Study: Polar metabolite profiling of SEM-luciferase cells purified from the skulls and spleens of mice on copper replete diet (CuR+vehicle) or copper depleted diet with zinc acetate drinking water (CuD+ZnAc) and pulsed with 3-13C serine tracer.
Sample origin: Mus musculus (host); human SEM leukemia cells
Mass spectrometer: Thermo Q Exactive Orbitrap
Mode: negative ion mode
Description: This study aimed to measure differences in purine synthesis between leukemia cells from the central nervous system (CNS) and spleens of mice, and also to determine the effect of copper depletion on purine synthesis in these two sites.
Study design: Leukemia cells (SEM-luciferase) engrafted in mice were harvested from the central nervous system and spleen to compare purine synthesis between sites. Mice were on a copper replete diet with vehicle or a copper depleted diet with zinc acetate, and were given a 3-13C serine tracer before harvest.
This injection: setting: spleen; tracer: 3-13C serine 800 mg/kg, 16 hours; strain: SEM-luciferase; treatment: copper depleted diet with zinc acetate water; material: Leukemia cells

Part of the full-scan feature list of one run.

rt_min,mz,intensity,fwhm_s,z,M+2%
0.06,98.949,4.1e5,27,-,-
0.22,440.862,1.1e5,60,-,-
0.34,297.172,7.4e4,32,-,-
0.43,100.986,2.0e6,14,-,-
0.49,125.900,3.4e5,23,-,-
0.49,416.948,7.8e4,29,-,-
0.51,135.945,3.0e6,16,-,-
0.51,100.986,2.1e6,5,-,-
0.53,122.036,7.4e4,32,-,-
0.55,144.976,3.0e5,100,-,-
0.59,239.130,7.4e4,69,-,-
0.63,94.984,8.2e4,13,-,-
0.69,100.986,2.2e6,11,-,-
0.73,334.897,3.2e5,94,-,-
0.75,100.986,2.3e6,21,-,-
0.75,80.965,2.1e6,33,-,-
0.75,150.068,8.8e4,35,-,-
0.75,163.041,8.2e4,18,-,-
0.81,400.869,2.2e5,92,-,-
0.82,135.945,3.3e6,6,-,-
0.82,366.988,1.6e5,79,-,-
0.88,125.900,2.4e5,13,-,-
0.90,235.135,7.8e4,58,-,-
1.02,82.041,9.1e4,8,-,-
1.02,365.178,8.6e4,55,-,-
1.04,125.900,2.4e5,7,-,-
1.04,206.047,8.1e4,16,-,-
1.04,177.041,7.4e4,21,-,-
1.06,200.174,1.1e5,63,-,-
1.08,132.057,3.1e5,9,-,-
1.08,107.037,2.4e5,14,-,-
1.08,118.041,8.4e4,7,-,-
1.08,130.041,7.9e4,7,-,-
1.10,80.012,8.0e5,167,-,-
1.10,185.046,7.4e4,27,-,-
1.12,204.914,2.2e5,70,-,-
1.12,169.001,8.9e4,35,-,-
1.12,254.250,7.8e4,44,-,-
1.12,277.926,7.8e4,90,-,-
1.12,269.959,7.8e4,87,-,-
1.14,80.965,2.0e6,6,-,-
1.14,209.003,8.3e4,84,-,-
1.14,353.327,7.4e4,33,-,-
1.16,228.932,8.3e5,94,-,-
1.16,203.987,1.1e5,85,-,-
1.16,288.918,7.7e4,50,-,-
1.18,105.046,1.5e5,41,-,-
1.18,94.984,1.1e5,16,-,-
1.19,180.927,9.1e4,35,-,-
1.21,100.986,2.5e6,16,-,-
1.21,351.162,8.2e4,46,-,-
1.21,132.031,7.3e4,35,-,-
1.23,351.013,3.3e5,91,-,-
1.23,365.178,1.1e5,27,-,-
1.23,243.124,8.5e4,50,-,-
1.23,237.933,8.2e4,30,-,-
1.27,211.135,8.8e4,7,-,-
1.27,220.937,8.4e4,64,-,-
1.27,263.130,7.8e4,47,-,-
1.31,122.968,1.2e6,93,-,-
1.31,206.950,1.5e5,85,-,-
1.31,138.942,1.5e5,78,-,-
1.35,294.905,2.9e5,95,-,-
1.35,133.052,9.1e4,25,-,-
1.35,138.068,8.5e4,16,-,-
1.37,94.984,1.1e5,12,-,-
1.37,118.051,8.2e4,25,-,-
1.37,169.124,7.7e4,22,-,-
1.39,100.986,2.2e6,22,-,-
1.39,162.961,1.3e6,90,-,-
1.39,188.940,6.3e5,84,-,-
1.39,166.958,4.4e5,96,-,-
1.39,140.979,3.5e5,92,-,-
1.39,184.968,3.1e5,92,-,-
1.39,125.900,2.8e5,28,-,-
1.39,114.936,2.7e5,5,-,-
1.39,145.984,1.5e5,72,-,-
1.39,256.156,9.3e4,20,-,-
1.41,269.040,9.2e4,18,-,-
1.41,295.229,8.3e4,22,-,-
1.41,199.008,7.8e4,87,-,-
1.45,182.932,1.1e5,41,-,-
1.45,170.083,1.1e5,44,-,-
1.45,280.265,7.9e4,7,-,-
1.47,94.978,1.0e5,70,-,-
1.47,275.004,8.2e4,39,-,-
1.49,171.961,1.6e5,70,-,-
1.49,520.832,9.3e4,8,-,-
1.49,146.927,7.8e4,12,-,-
1.51,132.057,7.8e5,7,-,-
1.51,163.063,4.5e5,7,-,-
1.51,148.052,3.0e5,7,-,-
1.51,125.900,2.5e5,8,-,-
1.51,159.067,2.2e5,12,-,-
1.51,122.036,2.1e5,9,-,-
1.51,186.114,1.8e5,48,-,-
1.51,168.009,1.6e5,30,-,-
1.51,150.068,1.6e5,32,-,-
1.51,189.078,1.6e5,8,-,-
1.51,118.041,1.5e5,9,-,-
